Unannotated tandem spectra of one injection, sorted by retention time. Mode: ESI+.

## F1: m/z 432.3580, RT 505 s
98.9839:999 432.3589:572 191.1040:445 164.0836:151 109.0995:119 415.3520:82 151.0734:78 189.0925:68 213.0135:65 430.3831:64

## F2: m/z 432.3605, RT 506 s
98.9832:999 191.1071:426 432.3589:287 151.0764:176 116.9939:138 197.0159:132 430.2875:122 164.0822:101 135.0795:95 109.0982:94

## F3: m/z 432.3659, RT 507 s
98.9840:999 191.1070:388 164.0823:216 197.0170:82 192.1127:68 152.0807:66 217.1240:61 210.1264:54 99.1192:51 267.1743:49

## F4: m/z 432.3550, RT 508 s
98.9841:999 191.1066:403 165.0902:212 432.3568:154 430.3771:111 85.1021:107 151.0744:100 194.9954:89 152.0873:85 267.1406:67

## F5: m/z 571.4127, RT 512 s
569.4072:999 214.1560:339 185.1339:328 115.1117:318 173.1531:307 117.0890:287 571.4158:237 101.0959:183 81.0299:166 568.4080:164

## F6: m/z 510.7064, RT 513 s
508.5410:999 175.1333:454 137.1085:251 117.0894:241 491.4238:157 211.1522:140 491.5466:133 274.2794:122 83.0833:112 448.2892:108

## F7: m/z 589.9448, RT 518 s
117.0919:999 115.1107:583 339.3235:445 587.4775:409 414.4058:406 310.3103:370 175.1328:290 115.0771:280 173.1523:248 156.0641:216

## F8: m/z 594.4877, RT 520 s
339.3250:999 310.3076:662 577.4691:350 340.3229:319 311.2849:254 233.1773:155 568.0626:155 578.4824:155 117.0898:144 97.0996:137

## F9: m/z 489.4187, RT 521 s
339.3267:999 487.3646:294 340.3329:230 487.3377:154 205.1083:118 123.1139:98 341.1765:95 298.2740:90 165.0902:87 151.1433:78

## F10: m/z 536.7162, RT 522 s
282.2799:999 339.3253:839 340.3305:408 175.1317:383 117.0884:368 233.1734:182 186.1203:176 534.4708:176 215.1434:173 244.1660:160

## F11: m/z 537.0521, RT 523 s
282.2796:999 117.0904:579 283.2821:341 175.1317:198 299.3114:174 311.3053:153 280.8343:147 313.1998:147 501.3353:143 447.3035:126

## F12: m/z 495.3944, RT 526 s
98.9832:999 435.3625:149 116.9949:80 267.1674:66 436.3679:54 229.0465:41 156.9873:33 437.2313:32 438.3641:29 116.9598:28

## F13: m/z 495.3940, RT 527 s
98.9833:999 267.1771:223 435.3532:186 268.1674:65 99.0818:53 173.0193:51 102.0677:47 271.2793:43 458.3687:36 240.2653:35

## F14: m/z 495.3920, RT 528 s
98.9833:999 267.1694:173 435.3555:170 457.3426:91 436.3627:79 116.9930:56 145.0751:40 87.0437:34 454.3579:30 280.2357:26

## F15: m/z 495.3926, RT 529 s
98.9832:999 435.3608:429 267.1731:317 436.3609:100 116.9930:85 100.9879:32 457.3449:29 155.0128:25 284.8051:21 285.1856:20

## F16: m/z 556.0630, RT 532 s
124.0866:999 117.0895:652 175.1339:545 215.1463:534 186.1237:418 233.1758:377 81.0295:258 554.4213:213 553.3721:202 372.2229:154

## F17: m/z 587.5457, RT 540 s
587.5496:999 566.5522:158 286.2116:150 97.9728:129 189.1266:124 531.2515:101 554.5088:101 585.4615:101 567.5114:98 127.0566:96

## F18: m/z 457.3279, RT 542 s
171.0099:999 187.0400:963 188.0354:892 455.3356:892 170.0890:749 315.1732:714 309.2253:606 455.3912:606

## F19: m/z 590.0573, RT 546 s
587.5497:999 588.5544:621 310.3086:239 175.1353:220 117.0767:121 587.4730:121 215.1548:118 282.2827:109 531.2487:101 233.1766:81

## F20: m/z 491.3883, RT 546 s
98.9846:999 435.3642:273 116.9934:190 489.3373:172 267.1718:129 489.2870:112 169.1984:100 223.1056:89 443.2592:86 243.2102:80

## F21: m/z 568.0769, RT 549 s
310.3108:999 282.2797:945 565.5671:727 566.5712:348 283.2828:220 327.3375:172 311.3116:159 299.3056:127 309.3264:119 281.2945:113

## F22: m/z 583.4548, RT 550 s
583.4504:999 175.1295:162 256.0887:129 215.1420:127 302.2060:104 283.2650:98 273.1832:89 117.0890:87 360.7417:79 458.3186:77

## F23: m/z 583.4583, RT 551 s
583.4565:999 233.1713:97 117.0921:88 282.2780:69 215.1502:63 234.1750:59 200.1242:54 175.1199:48 98.9844:47 280.2629:44

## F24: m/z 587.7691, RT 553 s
175.1324:999 117.0898:797 233.1766:333 108.0834:216 204.1526:211 586.0447:205 146.1120:179 349.2582:168 568.6693:154 131.0669:134

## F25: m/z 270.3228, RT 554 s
171.0825:999 85.1007:731 230.1459:634 85.0625:585 189.1650:463 191.1773:439

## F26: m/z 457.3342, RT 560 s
457.3410:999 455.3382:112 111.1206:84 174.1482:80 98.0300:68 166.0888:53 157.1087:52 254.2878:50 353.2255:50 454.3482:48

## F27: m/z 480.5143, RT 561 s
480.5177:999 98.9832:318 87.0445:140 196.9729:73 478.4228:71 437.3632:66 214.1526:65 113.1334:57 356.0904:53 478.4659:52

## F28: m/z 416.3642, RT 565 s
416.3651:999 151.0746:595 191.1084:198 152.0784:140 177.0863:79 150.0668:64 205.1146:54 135.0813:52 123.0782:25 95.0830:24

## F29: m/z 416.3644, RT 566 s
416.3653:999 151.0749:830 191.1080:151 152.0823:148 123.0786:114 177.0887:106 205.1223:95 150.0685:95 192.1091:49 165.0849:44

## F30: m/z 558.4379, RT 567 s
124.0853:999 556.5297:856 284.2969:594 538.5148:322 538.5439:310 539.5151:282 285.3000:204 555.4215:179 266.2562:171 515.3208:156

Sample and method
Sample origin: Homo sapiens
Mass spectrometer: maXis
Study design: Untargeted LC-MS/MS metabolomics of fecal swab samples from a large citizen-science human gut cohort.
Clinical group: unhealthy (not otherwise specified)
Material: feces
Extract: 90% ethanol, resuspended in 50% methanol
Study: AmericanGut3K dataset
Keywords: Fecal
MassIVE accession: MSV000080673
